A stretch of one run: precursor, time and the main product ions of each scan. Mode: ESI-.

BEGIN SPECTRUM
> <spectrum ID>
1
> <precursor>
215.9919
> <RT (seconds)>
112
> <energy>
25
          m/z    norm. int.
       89.023             1
      104.034             2
      144.007             2
      215.992           100
END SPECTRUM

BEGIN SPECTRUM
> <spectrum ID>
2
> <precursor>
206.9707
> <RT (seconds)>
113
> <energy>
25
          m/z    norm. int.
      118.991            15
      121.028             4
      133.050             1
      139.000             4
      161.044             9
      162.981           100
      206.971            44
END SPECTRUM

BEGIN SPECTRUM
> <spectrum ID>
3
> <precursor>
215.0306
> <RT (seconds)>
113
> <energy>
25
          m/z    norm. int.
      214.958             1
      215.008           100
      215.047             1
      215.056             1
      215.125             1
END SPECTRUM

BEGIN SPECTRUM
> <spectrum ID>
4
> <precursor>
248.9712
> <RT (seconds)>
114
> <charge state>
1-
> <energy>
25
          m/z    norm. int.
      110.925             2
      112.984            52
      135.170             2
      142.991             5
      151.023             3
      152.916             3
      180.910            56
      203.012             7
      220.901             2
      228.252             4
      248.971           100
END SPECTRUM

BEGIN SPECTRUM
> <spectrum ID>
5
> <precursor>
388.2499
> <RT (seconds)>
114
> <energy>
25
          m/z    norm. int.
       89.022             5
      174.954             7
      236.013             5
      275.935             3
      319.909             4
      388.250           100
END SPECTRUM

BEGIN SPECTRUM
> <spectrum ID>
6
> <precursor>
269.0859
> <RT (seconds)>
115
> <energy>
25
          m/z    norm. int.
       89.023           100
      101.023             1
      113.023             1
      119.033             2
      179.054             2
      201.036             1
      226.800             2
END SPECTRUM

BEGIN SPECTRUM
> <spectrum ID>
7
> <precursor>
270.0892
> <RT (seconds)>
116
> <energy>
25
          m/z    norm. int.
       79.091             8
       89.023           100
       90.026            48
      110.928            11
      124.006             9
      150.905            10
      179.940            22
      202.050             8
      223.930            26
      246.770            10
END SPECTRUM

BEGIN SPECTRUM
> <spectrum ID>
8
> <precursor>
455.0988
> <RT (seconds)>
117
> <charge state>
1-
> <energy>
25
          m/z    norm. int.
      112.984           100
      188.946            35
      197.196            19
      218.980            33
      274.916            21
      318.905            70
      354.751            16
END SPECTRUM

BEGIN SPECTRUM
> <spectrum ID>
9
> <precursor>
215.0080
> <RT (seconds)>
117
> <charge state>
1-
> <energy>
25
          m/z    norm. int.
      214.959             1
      215.008           100
      215.127             1
END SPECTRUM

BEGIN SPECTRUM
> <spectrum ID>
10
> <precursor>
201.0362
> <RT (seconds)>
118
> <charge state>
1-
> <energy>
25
          m/z    norm. int.
       89.023           100
      112.938             1
      139.075             1
      139.111             4
      157.086             1
      183.101             2
      201.037            11
END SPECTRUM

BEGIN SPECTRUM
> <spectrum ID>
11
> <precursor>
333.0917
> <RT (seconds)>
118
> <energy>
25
          m/z    norm. int.
       89.023           100
      112.984            30
      152.952             7
      174.954            12
      180.911            16
      196.883            19
      200.055             7
      200.200             6
      230.741            10
      243.060            35
      248.897            12
      265.146            22
      286.954             8
END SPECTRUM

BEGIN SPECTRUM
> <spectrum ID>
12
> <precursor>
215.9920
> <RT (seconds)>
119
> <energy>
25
          m/z    norm. int.
       89.022             1
      104.033             2
      144.007             2
      215.992           100
END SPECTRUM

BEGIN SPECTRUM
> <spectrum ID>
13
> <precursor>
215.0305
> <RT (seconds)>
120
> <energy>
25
          m/z    norm. int.
      214.958             1
      215.008           100
      215.126             1
END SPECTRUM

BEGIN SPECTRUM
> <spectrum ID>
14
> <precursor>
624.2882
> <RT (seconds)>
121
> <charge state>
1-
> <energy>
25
          m/z    norm. int.
      101.023            38
      128.958           100
      255.232            60
      480.307            88
      554.773            11
END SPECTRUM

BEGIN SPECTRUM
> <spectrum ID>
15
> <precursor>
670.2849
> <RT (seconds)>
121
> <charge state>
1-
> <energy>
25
          m/z    norm. int.
      146.959            20
      174.954           100
      195.920             1
      203.251             1
      227.113             4
END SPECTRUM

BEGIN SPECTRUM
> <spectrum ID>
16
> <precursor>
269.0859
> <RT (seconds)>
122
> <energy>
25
          m/z    norm. int.
       89.023           100
      101.023             1
      113.022             2
      119.033             2
      179.054             1
      226.786             1
END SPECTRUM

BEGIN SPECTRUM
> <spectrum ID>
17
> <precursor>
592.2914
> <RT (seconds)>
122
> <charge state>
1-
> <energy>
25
          m/z    norm. int.
       87.649             4
       96.958           100
       99.280             4
      301.541            10
      345.546             4
END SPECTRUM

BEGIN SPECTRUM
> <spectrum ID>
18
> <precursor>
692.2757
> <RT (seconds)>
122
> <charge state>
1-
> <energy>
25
          m/z    norm. int.
       95.919             3
      112.984           100
      128.958             4
      255.231             5
      480.307             9
      592.172             3
END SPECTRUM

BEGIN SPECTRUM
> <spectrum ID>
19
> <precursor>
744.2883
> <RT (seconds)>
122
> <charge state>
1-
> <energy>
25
          m/z    norm. int.
      112.984           100
      164.925             6
      180.911             5
      180.971            11
      199.187             2
      246.083             3
      248.899            18
      248.957             5
      678.381             3
END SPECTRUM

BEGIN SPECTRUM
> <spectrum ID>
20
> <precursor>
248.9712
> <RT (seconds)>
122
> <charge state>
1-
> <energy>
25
          m/z    norm. int.
      112.984            30
      142.991             2
      180.910            28
      203.013             3
      231.916             2
      248.971           100
END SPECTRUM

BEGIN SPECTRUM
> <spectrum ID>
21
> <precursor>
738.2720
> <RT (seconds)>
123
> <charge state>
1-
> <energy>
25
          m/z    norm. int.
       96.958             2
      128.139             2
      146.959             6
      147.902             2
      158.976             3
      174.954           100
      242.942            10
      255.231             2
      654.550             2
END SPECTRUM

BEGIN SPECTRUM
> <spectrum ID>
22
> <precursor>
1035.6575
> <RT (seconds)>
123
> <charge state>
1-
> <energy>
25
          m/z    norm. int.
      224.067             4
      242.076             2
      255.201             2
      255.231            40
      307.081             1
      332.273             1
      480.306           100
      492.919             1
      540.328             6
END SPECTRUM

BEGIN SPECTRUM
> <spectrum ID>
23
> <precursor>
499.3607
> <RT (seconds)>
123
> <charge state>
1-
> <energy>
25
          m/z    norm. int.
       92.033            10
      110.929            10
      125.095            89
      136.093            10
      187.096            48
      226.752            23
      243.121            46
      251.260             9
      255.231           100
      261.131            47
      404.753             9
      499.361            46
END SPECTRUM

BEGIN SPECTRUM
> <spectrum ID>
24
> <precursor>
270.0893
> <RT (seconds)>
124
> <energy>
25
          m/z    norm. int.
       77.035             6
       84.866             6
       89.023           100
       90.026            40
      172.018             5
      179.941             8
      223.931             7
END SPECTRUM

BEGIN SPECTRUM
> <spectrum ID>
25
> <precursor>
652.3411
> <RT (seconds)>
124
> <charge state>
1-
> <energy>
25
          m/z    norm. int.
       86.115            24
       89.023            74
      157.010           100
      435.125            24
      485.530            26
      519.155            28
      604.201            30
END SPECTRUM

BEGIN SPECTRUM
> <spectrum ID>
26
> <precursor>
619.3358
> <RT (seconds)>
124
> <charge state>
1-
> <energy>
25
          m/z    norm. int.
       79.955             4
      124.006           100
      139.079             3
      152.995             6
      166.017             2
      243.246             3
      303.232             4
      315.048             4
END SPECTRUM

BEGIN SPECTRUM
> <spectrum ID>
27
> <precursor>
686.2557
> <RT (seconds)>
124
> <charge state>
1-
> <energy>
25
          m/z    norm. int.
       95.096            10
       96.958            12
      102.947            30
      129.908            12
      146.937           100
      190.927            58
      343.004            10
      526.371            13
      536.240            27
      580.232            50
      626.230            23
END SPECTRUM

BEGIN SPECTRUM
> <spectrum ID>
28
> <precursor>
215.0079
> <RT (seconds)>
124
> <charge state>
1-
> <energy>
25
          m/z    norm. int.
      215.008           100
      215.047             1
      215.057             1
END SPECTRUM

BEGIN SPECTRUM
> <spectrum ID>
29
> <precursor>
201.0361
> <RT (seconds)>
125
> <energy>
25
          m/z    norm. int.
       89.023           100
      139.111             3
      157.085             1
      183.101             2
      201.036            11
END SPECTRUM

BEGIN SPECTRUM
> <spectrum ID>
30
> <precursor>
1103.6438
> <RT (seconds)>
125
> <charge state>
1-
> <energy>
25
          m/z    norm. int.
       96.962             6
      112.984           100
      230.954             6
      255.232             9
      363.019             6
      480.306            23
      579.624             6
END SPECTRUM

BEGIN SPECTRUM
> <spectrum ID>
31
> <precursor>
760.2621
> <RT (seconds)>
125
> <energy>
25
          m/z    norm. int.
       97.002             4
      112.984           100
      174.954             7
      180.971             9
      197.201             6
      542.345             6
END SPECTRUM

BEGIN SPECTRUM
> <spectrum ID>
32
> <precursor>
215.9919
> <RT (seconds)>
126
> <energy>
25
          m/z    norm. int.
       89.023             1
      104.034             2
      144.007             2
      215.991           100
END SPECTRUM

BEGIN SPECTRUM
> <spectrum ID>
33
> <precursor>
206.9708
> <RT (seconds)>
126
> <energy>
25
          m/z    norm. int.
      118.991            14
      121.028             2
      161.044             5
      162.981           100
      163.074             1
      206.971            45
END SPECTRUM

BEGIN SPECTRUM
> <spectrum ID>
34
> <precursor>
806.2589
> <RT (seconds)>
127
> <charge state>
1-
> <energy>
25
          m/z    norm. int.
      146.960             7
      168.041             6
      174.954           100
      242.941            47
      255.231            18
      256.235             7
      281.246            35
      282.251            24
      506.144             6
      545.535             5
      645.143             5
      730.372             5
      745.552            18
END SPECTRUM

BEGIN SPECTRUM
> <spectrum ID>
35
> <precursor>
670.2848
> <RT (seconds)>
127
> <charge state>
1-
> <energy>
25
          m/z    norm. int.
       89.023             1
       93.874             1
      118.964             1
      146.959            22
      174.954           100
      226.811             1
      226.832             3
END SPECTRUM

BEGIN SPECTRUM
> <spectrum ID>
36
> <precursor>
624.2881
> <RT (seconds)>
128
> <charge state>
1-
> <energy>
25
          m/z    norm. int.
      101.023            43
      128.957           100
      246.092            19
      255.231            42
      480.308            86
END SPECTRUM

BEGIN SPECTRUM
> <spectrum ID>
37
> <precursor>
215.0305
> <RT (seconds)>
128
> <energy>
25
          m/z    norm. int.
      214.959             1
      215.008           100
      215.047             1
      215.057             1
      215.127             1
END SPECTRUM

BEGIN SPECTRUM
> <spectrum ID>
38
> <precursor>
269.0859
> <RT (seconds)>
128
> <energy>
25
          m/z    norm. int.
       89.023           100
      101.022             1
      113.023             1
      119.033             1
      179.054             2
      223.019             1
      225.221             1
      226.786             2
END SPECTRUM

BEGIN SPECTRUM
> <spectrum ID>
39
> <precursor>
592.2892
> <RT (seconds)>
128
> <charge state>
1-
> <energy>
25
          m/z    norm. int.
       95.032             4
       96.958           100
      129.054             4
      129.129             4
      307.263            11
      532.330             4
END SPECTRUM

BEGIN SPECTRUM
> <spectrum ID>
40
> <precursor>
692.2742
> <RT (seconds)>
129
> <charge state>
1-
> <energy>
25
          m/z    norm. int.
       83.097             4
      102.955             9
      112.984           100
      135.867             4
      217.836             4
      372.205             4
      480.309             9
END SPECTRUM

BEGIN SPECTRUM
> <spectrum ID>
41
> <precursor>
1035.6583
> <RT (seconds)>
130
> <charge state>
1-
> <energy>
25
          m/z    norm. int.
      255.231            36
      347.390             3
      480.307           100
      480.379             3
      540.327             8
END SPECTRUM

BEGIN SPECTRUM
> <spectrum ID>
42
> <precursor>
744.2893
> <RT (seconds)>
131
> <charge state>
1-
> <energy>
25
          m/z    norm. int.
      103.915             4
      112.984           100
      180.971            13
      248.898            18
      248.959             6
END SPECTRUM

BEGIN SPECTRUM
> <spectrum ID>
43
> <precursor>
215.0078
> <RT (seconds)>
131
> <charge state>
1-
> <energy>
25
          m/z    norm. int.
      215.008           100
      215.047             1
      215.057             1
      215.127             1
END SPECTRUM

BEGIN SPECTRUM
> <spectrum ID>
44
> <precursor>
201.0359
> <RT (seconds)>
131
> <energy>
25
          m/z    norm. int.
       89.023           100
      112.938             1
      139.075             1
      139.111             4
      157.085             3
      183.065             1
      183.101             2
      201.037            10
END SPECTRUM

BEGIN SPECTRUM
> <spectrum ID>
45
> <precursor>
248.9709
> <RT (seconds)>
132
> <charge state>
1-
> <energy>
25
          m/z    norm. int.
      112.984            28
      142.991             2
      180.910            29
      198.921             1
      203.011             3
      248.971           100
END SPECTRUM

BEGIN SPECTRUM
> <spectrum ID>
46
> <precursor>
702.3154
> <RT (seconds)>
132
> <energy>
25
          m/z    norm. int.
      112.984           100
      113.082             5
      113.094             6
      180.971            10
      227.865            11
      227.890            10
      271.958             6
END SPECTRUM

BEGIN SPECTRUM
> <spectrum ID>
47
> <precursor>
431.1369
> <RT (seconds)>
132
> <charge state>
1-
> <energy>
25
          m/z    norm. int.
       89.023           100
      101.022            29
      127.928            13
      161.044            43
      174.955            19
      179.054            30
      253.775            17
      294.888            18
      323.229            14
END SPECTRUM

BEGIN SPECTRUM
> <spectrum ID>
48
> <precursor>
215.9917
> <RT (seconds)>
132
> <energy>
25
          m/z    norm. int.
      104.034             1
      144.007             2
      215.992           100
END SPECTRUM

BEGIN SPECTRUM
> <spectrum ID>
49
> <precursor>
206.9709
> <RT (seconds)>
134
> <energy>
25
          m/z    norm. int.
      118.991            14
      121.027             2
      161.044             5
      162.981           100
      206.971            46
END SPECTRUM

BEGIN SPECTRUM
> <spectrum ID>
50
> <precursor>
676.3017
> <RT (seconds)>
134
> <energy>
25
          m/z    norm. int.
      105.862             3
      112.984           100
      130.933             4
      180.972            10
      325.994             8
      411.203             6
      480.302             5
      534.437             3
      549.453             3
      562.240            20
      573.675             4
END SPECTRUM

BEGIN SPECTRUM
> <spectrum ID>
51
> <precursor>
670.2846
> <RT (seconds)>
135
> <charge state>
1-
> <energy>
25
          m/z    norm. int.
      144.892             5
      146.960            29
      164.950             5
      171.061             5
      174.954           100
      185.815             5
      195.817             5
      197.214             6
      472.720             5
      602.327             9
      670.285             7
END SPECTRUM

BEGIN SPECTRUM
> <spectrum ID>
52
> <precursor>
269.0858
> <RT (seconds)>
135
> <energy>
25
          m/z    norm. int.
       89.023           100
      101.023             1
      113.022             2
      118.932             1
      132.978             1
      179.053             1
      200.952             1
      223.019             1
      225.220             2
END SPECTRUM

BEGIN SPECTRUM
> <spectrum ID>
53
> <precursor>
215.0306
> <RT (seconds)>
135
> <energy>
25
          m/z    norm. int.
      214.959             1
      215.008           100
      215.046             1
      215.056             1
      215.125             1
END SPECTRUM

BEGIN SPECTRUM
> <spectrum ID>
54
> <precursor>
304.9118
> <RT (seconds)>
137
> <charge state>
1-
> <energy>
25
          m/z    norm. int.
      146.959            16
      158.977             3
      174.954           100
      198.194             1
      208.968             4
      304.912             4
END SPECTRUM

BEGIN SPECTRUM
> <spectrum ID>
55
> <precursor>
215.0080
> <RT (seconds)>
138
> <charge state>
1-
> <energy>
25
          m/z    norm. int.
      214.958             1
      215.008           100
      215.126             1
END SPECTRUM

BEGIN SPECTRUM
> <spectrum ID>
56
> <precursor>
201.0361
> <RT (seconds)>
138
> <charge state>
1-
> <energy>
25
          m/z    norm. int.
       87.007             1
       89.023           100
      112.938             2
      139.075             1
      139.111             7
      157.086             3
      183.064             2
      183.101             3
      201.036             9
END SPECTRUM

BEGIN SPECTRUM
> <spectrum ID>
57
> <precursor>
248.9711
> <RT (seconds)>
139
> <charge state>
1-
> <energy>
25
          m/z    norm. int.
      112.984            54
      136.908             3
      142.991             2
      152.915             3
      168.023             2
      180.910            62
      198.920             2
      203.012             4
      248.971           100
END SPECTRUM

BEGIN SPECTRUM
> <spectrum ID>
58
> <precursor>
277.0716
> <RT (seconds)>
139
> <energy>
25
          m/z    norm. int.
      113.022             3
      126.903             5
      157.030             9
      165.038             5
      174.954             7
      187.040            16
      208.952             7
      217.051             9
      267.838             3
      277.072           100
END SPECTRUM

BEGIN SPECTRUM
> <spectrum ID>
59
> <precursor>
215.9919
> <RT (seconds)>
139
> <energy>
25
          m/z    norm. int.
      104.034             1
      144.007             2
      215.992           100
END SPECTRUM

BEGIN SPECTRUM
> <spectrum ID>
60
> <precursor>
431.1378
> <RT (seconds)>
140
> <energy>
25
          m/z    norm. int.
       89.023           100
      101.022            26
      161.044            53
      174.954            22
      179.054            38
      294.886            51
END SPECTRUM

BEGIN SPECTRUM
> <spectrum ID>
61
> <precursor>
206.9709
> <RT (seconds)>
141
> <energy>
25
          m/z    norm. int.
      118.991            16
      121.028             3
      138.999             2
      161.044             7
      162.981           100
      206.971            48
END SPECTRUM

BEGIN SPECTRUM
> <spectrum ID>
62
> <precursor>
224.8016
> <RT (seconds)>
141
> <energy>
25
          m/z    norm. int.
       89.023             2
      112.984             2
      126.903             7
      131.011             1
      157.010             1
      181.121             1
      188.910             1
      224.801           100
END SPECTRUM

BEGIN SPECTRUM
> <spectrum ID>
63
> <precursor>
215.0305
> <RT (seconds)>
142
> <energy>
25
          m/z    norm. int.
      214.959             1
      215.008           100
      215.047             1
      215.057             1
      215.127             1
END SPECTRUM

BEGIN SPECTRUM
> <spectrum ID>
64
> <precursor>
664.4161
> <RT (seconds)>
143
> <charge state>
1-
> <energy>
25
          m/z    norm. int.
       81.072             5
       83.963             6
      110.925             6
      115.038             6
      125.095            57
      201.111           100
      231.092             8
      255.231            83
      370.665             6
      605.349             9
      664.417            30
END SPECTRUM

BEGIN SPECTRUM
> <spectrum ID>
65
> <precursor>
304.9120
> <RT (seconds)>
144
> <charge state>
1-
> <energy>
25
          m/z    norm. int.
      146.959            17
      158.977             3
      174.954           100
      208.969             3
      230.209             1
      248.922             1
      276.917             1
      304.913             3
END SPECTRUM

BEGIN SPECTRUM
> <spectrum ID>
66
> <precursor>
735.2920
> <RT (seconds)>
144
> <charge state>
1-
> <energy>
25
          m/z    norm. int.
       91.036             7
      110.925             7
      152.994             9
      161.150             6
      283.263            14
      313.261             7
      315.048             8
      406.458             7
      486.316             7
      595.402             6
      599.316           100
END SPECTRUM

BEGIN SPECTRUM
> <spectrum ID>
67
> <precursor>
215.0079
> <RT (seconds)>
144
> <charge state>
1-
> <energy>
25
          m/z    norm. int.
      214.958             1
      215.008           100
      215.047             1
      215.056             1
      215.126             1
END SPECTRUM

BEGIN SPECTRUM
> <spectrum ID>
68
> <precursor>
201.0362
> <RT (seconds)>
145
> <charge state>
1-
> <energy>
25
          m/z    norm. int.
       89.023           100
       97.027             1
      112.938             3
      139.074             3
      139.111            11
      157.085             5
      158.892             1
      183.064             2
      183.101             5
      201.037            10
END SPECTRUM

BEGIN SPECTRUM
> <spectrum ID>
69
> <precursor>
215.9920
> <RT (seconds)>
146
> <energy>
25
          m/z    norm. int.
      144.007             2
      215.991           100
END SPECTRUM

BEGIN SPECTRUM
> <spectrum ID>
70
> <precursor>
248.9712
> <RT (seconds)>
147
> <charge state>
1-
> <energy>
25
          m/z    norm. int.
      108.149             1
      112.984            57
      136.908             2
      142.992             2
      152.916             2
      154.972             1
      180.910            62
      180.937             2
      180.969             1
      198.921             5
      203.012             3
      230.287             1
      248.971           100
END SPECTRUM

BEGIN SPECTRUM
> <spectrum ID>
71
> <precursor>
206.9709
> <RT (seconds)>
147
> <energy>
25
          m/z    norm. int.
       75.001             1
      118.991            17
      121.027             2
      138.999             2
      161.044             6
      162.981           100
      163.074             1
      206.971            44
END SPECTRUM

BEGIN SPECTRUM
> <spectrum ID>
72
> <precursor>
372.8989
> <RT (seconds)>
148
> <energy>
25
          m/z    norm. int.
      136.843             6
      144.879             7
      174.954           100
      227.780            15
      304.912            56
      328.796             6
END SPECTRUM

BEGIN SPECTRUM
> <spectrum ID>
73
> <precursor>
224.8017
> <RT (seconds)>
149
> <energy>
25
          m/z    norm. int.
       89.023             2
      112.984             1
      126.903             6
      131.011             1
      156.997             1
      157.010             1
      188.909             1
      224.801           100
END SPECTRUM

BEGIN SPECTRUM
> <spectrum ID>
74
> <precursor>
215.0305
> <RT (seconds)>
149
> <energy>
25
          m/z    norm. int.
      214.958             1
      215.008           100
      215.047             1
      215.056             1
      215.126             1
END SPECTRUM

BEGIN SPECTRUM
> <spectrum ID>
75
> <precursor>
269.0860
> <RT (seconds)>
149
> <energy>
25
          m/z    norm. int.
       89.023           100
      132.978             5
      156.928             3
      176.179             2
      200.952             3
      200.969             3
      201.034             3
      201.844             3
      219.099             2
      225.220             5
      228.262             4
END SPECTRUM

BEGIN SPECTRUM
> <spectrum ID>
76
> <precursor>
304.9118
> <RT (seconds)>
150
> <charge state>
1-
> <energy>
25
          m/z    norm. int.
      146.959            19
      158.977             3
      174.954           100
      208.932             1
      208.968             2
      226.982             2
      248.920             2
      304.910             3
END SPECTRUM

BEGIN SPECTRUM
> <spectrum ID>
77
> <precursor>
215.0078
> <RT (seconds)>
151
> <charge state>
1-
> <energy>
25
          m/z    norm. int.
      214.959             1
      215.008           100
      215.047             1
      215.057             1
      215.125             1
END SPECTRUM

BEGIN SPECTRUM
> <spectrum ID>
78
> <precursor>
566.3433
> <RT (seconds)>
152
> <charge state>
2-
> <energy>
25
          m/z    norm. int.
       75.898             4
       94.860             4
      130.248             4
      224.068             5
      227.644             8
      228.841             4
      281.246            69
      301.545             8
      309.774             4
      333.124             4
      339.504             5
      382.599             4
      444.970             4
      506.321           100
END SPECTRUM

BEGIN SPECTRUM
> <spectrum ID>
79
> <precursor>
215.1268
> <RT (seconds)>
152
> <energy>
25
          m/z    norm. int.
      215.008           100
      215.047             1
      215.057             1
      215.125             1
END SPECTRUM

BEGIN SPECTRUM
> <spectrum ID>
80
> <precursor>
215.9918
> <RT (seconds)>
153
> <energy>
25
          m/z    norm. int.
      144.007             2
      215.992           100
END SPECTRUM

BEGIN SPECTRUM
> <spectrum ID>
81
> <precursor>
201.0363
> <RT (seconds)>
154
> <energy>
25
          m/z    norm. int.
       75.007             1
       87.007             2
       89.023           100
       97.028             1
       99.007             2
      111.079             1
      112.938             4
      139.075             3
      139.111            14
      157.085             7
      157.122             2
      183.064             4
      183.101             9
      201.038            11
END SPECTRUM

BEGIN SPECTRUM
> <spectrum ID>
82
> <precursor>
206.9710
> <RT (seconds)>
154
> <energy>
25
          m/z    norm. int.
       75.001             1
      118.991            13
      121.027             2
      138.999             2
      144.896             1
      161.043             7
      162.981           100
      206.971            47
END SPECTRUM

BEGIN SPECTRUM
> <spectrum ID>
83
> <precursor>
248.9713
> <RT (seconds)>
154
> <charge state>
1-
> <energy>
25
          m/z    norm. int.
      112.984            59
      136.908             2
      151.024             1
      152.915             2
      168.026             1
      180.910            62
      180.971             2
      198.922             3
      248.971           100
END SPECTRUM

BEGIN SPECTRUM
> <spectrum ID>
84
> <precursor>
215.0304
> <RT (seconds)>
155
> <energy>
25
          m/z    norm. int.
      214.958             1
      215.008           100
      215.047             1
      215.056             1
      215.127             1
END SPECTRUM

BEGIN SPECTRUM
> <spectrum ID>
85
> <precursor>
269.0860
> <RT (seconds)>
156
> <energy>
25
          m/z    norm. int.
       77.064             3
       89.023           100
      110.934             3
      132.977             9
      200.952             5
      200.970             4
      223.019             5
      225.220             6
      228.252             7
      251.200             3
END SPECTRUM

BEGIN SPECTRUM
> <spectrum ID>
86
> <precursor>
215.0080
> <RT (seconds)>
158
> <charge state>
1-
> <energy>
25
          m/z    norm. int.
      215.008           100
      215.047             1
      215.057             1
      215.127             1
END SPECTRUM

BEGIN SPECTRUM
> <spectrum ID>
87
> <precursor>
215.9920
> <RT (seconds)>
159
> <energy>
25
          m/z    norm. int.
      144.007             2
      215.992           100
END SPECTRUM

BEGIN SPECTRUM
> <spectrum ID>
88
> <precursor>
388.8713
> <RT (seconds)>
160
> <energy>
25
          m/z    norm. int.
      146.938             5
      174.954           100
      230.289             6
      276.895            12
      370.358             6
END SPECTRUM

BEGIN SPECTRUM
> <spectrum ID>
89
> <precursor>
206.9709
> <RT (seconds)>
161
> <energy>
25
          m/z    norm. int.
      118.991            16
      121.027             2
      138.999             1
      161.044             5
      162.981           100
      206.971            45
END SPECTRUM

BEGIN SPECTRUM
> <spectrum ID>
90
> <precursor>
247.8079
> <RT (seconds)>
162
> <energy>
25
          m/z    norm. int.
       89.937             5
      174.083             5
      180.065             6
      202.002             7
      247.808           100
END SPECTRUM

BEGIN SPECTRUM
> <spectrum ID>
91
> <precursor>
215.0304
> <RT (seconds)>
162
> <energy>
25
          m/z    norm. int.
      214.958             1
      215.008           100
      215.047             1
      215.056             1
      215.126             1
END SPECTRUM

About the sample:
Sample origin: Mus musculus
Mass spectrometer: Thermo Q Exactive Plus Orbitrap
Sample: material: liver; genotype: LBP overexpression knock-in (LBP KI/KI); time: 16 weeks; treatment: high-fat diet; method: negative mode, reversed phase C18; chromatography: Reversed phase; ACQUITY UPLC CSH C18 (100 x 2.1mm,1.7um)
Data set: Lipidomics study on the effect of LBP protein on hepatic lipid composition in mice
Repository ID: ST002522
